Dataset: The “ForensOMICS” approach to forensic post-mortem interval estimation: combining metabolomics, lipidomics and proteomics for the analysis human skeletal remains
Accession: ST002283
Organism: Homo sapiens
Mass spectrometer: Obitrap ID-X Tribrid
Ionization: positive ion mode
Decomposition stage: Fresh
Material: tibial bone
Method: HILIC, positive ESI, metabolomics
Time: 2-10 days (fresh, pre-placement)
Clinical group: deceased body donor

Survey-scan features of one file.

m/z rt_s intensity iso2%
120.0879 115 1.4e5 -
820.5969 115 1.2e5 -
120.1999 115 9.5e4 -
120.0903 115 8.8e4 -
834.6124 116 3.3e5 -
477.3573 116 2.7e5 -
607.9573 116 2.7e5 -
124.9799 116 1.3e5 -
675.4743 116 9.8e4 -
142.8588 116 9.4e4 -
207.1584 116 2.6e5 -
142.8564 116 6.8e4 -
131.1619 116 6.4e4 -
744.4510 117 3.7e5 -
666.4663 117 2.4e5 -
719.4998 117 1.7e5 -
148.3621 117 1.2e5 -
543.3384 117 3.8e5 -
470.3491 117 2.2e5 -
586.4311 117 1.9e5 -
500.3762 117 1.9e5 -
327.0072 117 1.4e5 -
881.1135 117 1.3e5 -
153.8656 117 1.3e5 -
129.8715 117 1.1e5 -
521.3829 118 4.1e5 -
629.9698 118 4.0e5 -
499.3703 118 2.5e5 -
554.3921 118 2.5e5 -
309.2262 118 2.0e5 -
153.8623 118 1.2e5 -
607.4280 119 3.7e5 -
569.0673 119 3.5e5 -
548.8984 119 3.4e5 -
565.3522 119 3.3e5 -
583.0745 119 3.5e5 -
275.1996 119 1.3e5 -
211.1323 119 1.0e5 -
651.4817 120 4.1e5 -
945.6494 120 4.0e5 -
597.7497 120 3.7e5 -
617.9604 120 3.7e5 -
636.4437 120 3.6e5 -
309.2051 120 3.6e5 -
924.1363 120 3.2e5 -
164.8725 120 3.2e5 -
291.1945 120 3.1e5 -
159.3655 120 3.1e5 -
630.4599 120 2.4e5 -
159.3690 120 2.2e5 -
164.9977 120 2.2e5 -
946.1503 120 2.1e5 -
887.6060 120 2.0e5 -
144.5469 120 1.8e5 -
159.4910 120 1.7e5 -
159.4943 120 1.5e5 -
297.2415 121 2.8e5 -
636.9514 121 3.6e5 -
696.5086 121 2.9e5 -
609.8795 121 2.4e5 -
252.1881 121 1.6e5 -
724.0188 122 1.7e5 -
175.8751 122 1.4e5 -
631.8927 122 3.1e5 -
674.4852 122 3.0e5 -
227.1635 123 1.8e5 -
329.0041 123 1.1e5 -
739.0181 123 3.7e5 -
496.3833 123 2.4e5 -
181.3785 123 1.5e5 -
181.3825 123 1.5e5 -
181.5079 123 1.4e5 -
172.3712 123 1.1e5 -
784.0605 124 3.7e5 -
186.8815 124 1.8e5 -
186.8861 124 1.6e5 -
251.1637 124 8.8e4 -
215.9776 125 3.9e5 -
540.4086 125 3.2e5 -
747.0285 125 2.6e5 -
584.4349 125 2.0e5 -
526.4301 125 1.7e5 -
128.0702 125 1.4e5 -
761.0331 125 2.5e5 -
513.3647 125 2.4e5 -
192.5102 125 1.3e5 -
271.1539 125 7.5e4 -
535.3334 126 3.9e5 -
806.0742 126 3.6e5 -
266.1723 126 1.9e5 -
208.1689 126 1.3e5 -
684.4154 126 1.2e5 -
702.9912 126 2.8e5 -
783.0447 126 2.2e5 -
320.1846 126 2.2e5 -
769.0388 126 1.8e5 -
304.2989 126 9.9e4 -
827.5847 127 2.5e5 -
556.4032 127 1.5e5 -
534.8927 127 1.5e5 -
557.3464 127 3.8e5 -
579.3591 127 3.2e5 -
533.3732 128 3.7e5 -
518.6968 128 3.5e5 -
747.0163 128 2.0e5 -
769.0279 128 1.6e5 -
572.0672 128 3.2e5 -
216.1586 128 1.3e5 -
173.4591 129 3.5e5 -
331.2468 129 3.3e5 -
374.2896 129 2.9e5 -
400.3050 129 2.8e5 -
600.4298 129 2.1e5 -
601.3731 129 1.9e5 -
791.0470 129 1.8e5 -
275.1996 129 1.4e5 -
388.2683 129 1.2e5 -
379.2467 129 1.2e5 -
294.2134 129 1.1e5 -
871.6125 130 3.1e5 -
351.2144 130 3.0e5 -
337.2363 130 3.0e5 -
376.3052 130 2.9e5 -
193.1427 130 2.7e5 -
587.0768 130 2.7e5 -
237.1689 130 2.5e5 -
433.2805 130 2.3e5 -
622.9447 130 2.2e5 -
720.5037 130 1.8e5 -
578.9182 130 1.7e5 -
268.1898 130 1.1e5 -
372.2207 130 1.1e5 -
315.1944 130 1.0e5 -
683.4687 130 2.6e5 -
214.1429 130 2.5e5 -
270.1690 130 2.2e5 -
346.2579 130 1.9e5 -
333.2051 130 1.8e5 -
515.0281 130 1.7e5 -
386.2529 130 1.6e5 -
813.0564 130 1.5e5 -
416.3002 130 1.5e5 -
335.2205 131 3.5e5 -
277.2152 131 2.9e5 -
173.1166 131 2.1e5 -
213.1477 131 1.7e5 -
325.1988 131 1.2e5 -
893.6252 131 1.1e5 -
195.1372 131 4.1e5 -
903.6290 131 3.9e5 -
393.2244 131 3.7e5 -
313.2363 131 3.2e5 -
155.1061 131 2.9e5 -
586.7430 131 2.8e5 -
548.0480 131 2.6e5 -
198.1482 131 2.6e5 -
644.4559 131 2.4e5 -
461.2900 131 2.2e5 -
268.1745 131 2.0e5 -
367.2100 131 1.8e5 -
529.7045 131 1.5e5 -
631.4450 131 1.3e5 -
824.0407 131 1.3e5 -
652.4108 131 1.2e5 -
407.2036 131 1.1e5 -
349.1988 131 1.1e5 -
700.5553 131 1.1e5 -
555.3946 131 1.1e5 -
586.4134 131 1.0e5 -
369.2261 131 9.6e4 -
846.5548 131 8.9e4 -
252.1582 131 8.6e4 -
645.3982 131 8.5e4 -
536.4015 131 8.2e4 -
416.2659 131 8.0e4 -
915.6378 131 6.9e4 -
265.1456 132 3.3e5 -
103.0749 132 2.8e5 -
187.1070 132 2.2e5 -
391.2086 132 1.6e5 -
147.1010 132 1.5e5 -
184.1326 132 1.1e5 -
365.1938 132 1.0e5 -
363.2008 132 1.0e5 -
235.1682 132 8.7e4 -
165.1115 132 3.7e5 -
344.2090 132 2.2e5 -
384.2224 132 1.3e5 -
100.2356 132 8.8e4 -
100.2375 132 8.6e4 -
100.1798 132 8.5e4 -
437.2343 132 6.8e4 -
667.4152 132 6.6e4 -
340.3566 133 3.8e5 -
253.1636 133 3.7e5 -
353.1981 133 2.2e5 -
666.9704 133 1.7e5 -
229.1174 133 1.7e5 -
393.1910 133 1.6e5 -
239.1381 133 1.6e5 -
